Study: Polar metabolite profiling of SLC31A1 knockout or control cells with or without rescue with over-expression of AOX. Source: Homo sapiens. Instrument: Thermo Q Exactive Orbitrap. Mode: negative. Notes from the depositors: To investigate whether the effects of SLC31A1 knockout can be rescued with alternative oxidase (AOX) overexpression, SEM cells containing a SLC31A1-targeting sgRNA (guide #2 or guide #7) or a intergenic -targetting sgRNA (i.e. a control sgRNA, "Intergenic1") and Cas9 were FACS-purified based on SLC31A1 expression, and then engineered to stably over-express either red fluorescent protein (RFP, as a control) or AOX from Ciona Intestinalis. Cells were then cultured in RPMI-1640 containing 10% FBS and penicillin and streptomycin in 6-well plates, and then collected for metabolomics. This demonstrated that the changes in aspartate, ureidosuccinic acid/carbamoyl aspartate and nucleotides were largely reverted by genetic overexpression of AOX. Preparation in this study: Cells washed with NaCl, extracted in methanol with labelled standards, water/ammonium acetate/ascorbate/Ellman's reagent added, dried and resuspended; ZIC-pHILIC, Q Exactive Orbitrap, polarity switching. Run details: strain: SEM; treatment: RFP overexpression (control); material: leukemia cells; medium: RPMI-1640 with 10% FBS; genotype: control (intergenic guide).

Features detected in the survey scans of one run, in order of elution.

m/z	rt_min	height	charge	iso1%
289.057	12.21	6.7e4	-	-
267.072	12.23	2.2e5	1	13
193.036	12.24	1.1e5	-	-
304.079	12.24	8.4e4	-	-
339.058	12.27	8.1e5	1	14
259.046	12.27	5.6e5	1	12
219.051	12.27	1.2e5	-	-
345.047	12.27	9.8e4	-	-
251.041	12.27	7.8e4	-	-
330.047	12.27	6.7e4	-	-
257.982	12.29	4.9e5	-	-
307.031	12.29	4.2e5	1	10
363.057	12.29	1.1e5	-	-
111.009	12.32	1.4e6	-	-
378.049	12.32	2.6e5	-	-
449.057	12.32	2.5e5	-	-
93.035	12.32	1.3e5	-	-
389.074	12.32	9.8e4	-	-
130.999	12.32	7.0e4	-	-
78.959	12.32	7.0e4	-	-
152.036	12.34	7.0e4	-	-
431.048	12.36	1.5e5	-	-
383.047	12.37	2.3e5	-	-
611.113	12.37	7.3e4	1	51
403.053	12.39	1.4e5	1	18
76.970	12.39	4.2e5	-	-
87.045	12.39	9.7e4	-	-
507.101	12.39	8.4e4	-	-
249.025	12.41	2.1e5	-	-
395.969	12.42	1.0e6	-	-
257.982	12.42	7.0e5	-	-
259.985	12.42	1.4e5	-	-
317.052	12.42	9.8e4	-	-
405.068	12.44	1.7e5	-	-
198.004	12.45	1.2e6	1	10
87.009	12.45	6.1e5	-	-
533.079	12.45	1.4e5	-	-
341.016	12.45	1.3e5	1	24
509.079	12.45	7.5e4	-	-
189.041	12.47	1.1e5	-	-
